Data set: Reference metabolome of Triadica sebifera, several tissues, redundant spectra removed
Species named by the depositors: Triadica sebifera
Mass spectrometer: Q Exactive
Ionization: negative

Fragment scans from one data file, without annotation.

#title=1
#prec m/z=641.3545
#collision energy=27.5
Peak m/z | Abund
447.2238 | 39
253.0927 | 44
235.0816 | 15
212.1368 | 55
211.1333 | 999
193.1225 | 19
183.1383 | 68
101.0232 | 15
89.0232 | 11
71.0125 | 15
59.0125 | 17

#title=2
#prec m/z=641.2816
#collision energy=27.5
Peak m/z | Abund
641.2811 | 999
489.2706 | 242
287.1503 | 42
271.0465 | 48
211.0243 | 82
201.1127 | 250
169.0135 | 271
151.0029 | 92
125.0234 | 239
123.0077 | 183
116.9277 | 52
113.0236 | 44
107.0127 | 75
101.0232 | 74
96.9592 | 40
89.0232 | 70
71.0126 | 100
59.0125 | 193

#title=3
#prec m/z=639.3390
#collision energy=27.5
Peak m/z | Abund
639.3380 | 999
267.1242 | 86
249.1130 | 98
211.1224 | 196
210.1211 | 468
209.1178 | 708
205.1227 | 139
189.0915 | 173
187.1120 | 281
161.1325 | 112
161.0963 | 224
113.0232 | 75
101.0234 | 94
87.0074 | 83
85.0282 | 73
83.0490 | 80
71.0126 | 178
59.0125 | 402

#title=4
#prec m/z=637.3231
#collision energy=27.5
Peak m/z | Abund
637.3256 | 96
419.2433 | 30
401.2331 | 61
383.2228 | 21
253.0926 | 33
210.1210 | 61
209.1178 | 999
169.0132 | 15
165.1276 | 18
163.1121 | 34
125.0233 | 15
113.0233 | 15
101.0233 | 25
89.0231 | 16
85.0283 | 12
83.0490 | 41
71.0125 | 35
59.0125 | 47

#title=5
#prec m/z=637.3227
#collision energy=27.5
Peak m/z | Abund
637.3227 | 54
419.2440 | 20
401.2329 | 31
383.2227 | 10
253.0927 | 32
235.0815 | 11
210.1211 | 53
209.1178 | 999
191.1073 | 10
165.1276 | 21
163.1120 | 36
101.0234 | 12
89.0233 | 10
83.0490 | 41
81.0332 | 10
80.0254 | 10
71.0125 | 20
59.0126 | 19

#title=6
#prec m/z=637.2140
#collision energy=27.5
Peak m/z | Abund
637.2136 | 999
485.2031 | 56
401.2326 | 88
383.2220 | 45
271.0459 | 125
211.0242 | 141
209.1178 | 313
169.0134 | 619
168.0056 | 111
151.0029 | 60
140.0110 | 47
139.0027 | 49
125.0234 | 482
123.0078 | 138
107.0127 | 93
101.0233 | 45
71.0125 | 80
59.0125 | 104

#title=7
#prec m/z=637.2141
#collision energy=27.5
Peak m/z | Abund
637.2132 | 999
483.0778 | 84
419.2449 | 58
401.2323 | 113
271.0460 | 143
211.0242 | 206
209.1178 | 447
169.0134 | 707
168.0056 | 113
151.0030 | 51
140.0106 | 49
139.0028 | 51
125.0234 | 534
123.0078 | 125
107.0128 | 96
101.0233 | 54
71.0125 | 102
59.0125 | 128

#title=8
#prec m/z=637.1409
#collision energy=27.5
Peak m/z | Abund
637.1423 | 895
577.2137 | 66
485.1302 | 465
483.0807 | 59
415.1603 | 59
301.0010 | 81
271.0459 | 324
211.0242 | 420
169.0134 | 999
168.0058 | 116
151.0030 | 52
140.0109 | 49
125.0234 | 796
123.0077 | 104
107.0128 | 108
101.0233 | 72
71.0126 | 94
59.0125 | 72

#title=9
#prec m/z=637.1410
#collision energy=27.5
Peak m/z | Abund
637.1408 | 521
485.1302 | 620
467.1212 | 119
463.0881 | 125
301.0350 | 93
300.9984 | 91
300.0268 | 105
271.0465 | 379
211.0242 | 351
169.0134 | 999
168.0053 | 93
125.0234 | 756
123.0077 | 84
109.0646 | 63
107.0126 | 171
96.9589 | 251
71.0126 | 65
59.0124 | 76

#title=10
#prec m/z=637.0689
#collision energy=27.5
Peak m/z | Abund
491.0454 | 461
475.0507 | 644
463.0515 | 590
353.0511 | 999
300.9990 | 595
209.0085 | 992
208.0009 | 232
190.9979 | 817
169.0134 | 816
165.0185 | 712
163.0029 | 960
154.9979 | 242
139.0029 | 226
137.0238 | 475
125.0236 | 724
123.0079 | 228
111.0076 | 310
95.0128 | 275

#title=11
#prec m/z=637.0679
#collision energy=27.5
Peak m/z | Abund
637.0742 | 181
501.0316 | 215
491.0469 | 467
475.0520 | 953
463.0514 | 538
353.0517 | 999
300.9985 | 450
299.0411 | 202
209.0086 | 979
208.0012 | 294
190.9979 | 771
165.0185 | 840
163.0030 | 988
154.9977 | 247
139.0029 | 249
137.0234 | 512
111.0075 | 237
95.0129 | 201

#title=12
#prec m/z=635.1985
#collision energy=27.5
Peak m/z | Abund
635.1973 | 999
483.1853 | 174
465.1768 | 48
271.0458 | 21
211.0238 | 27
170.0163 | 20
169.0134 | 430
168.0056 | 90
151.0028 | 89
140.0106 | 65
139.0027 | 51
136.9871 | 21
125.0234 | 408
124.0164 | 24
123.0077 | 147
111.0076 | 41
107.0128 | 85
95.0127 | 23
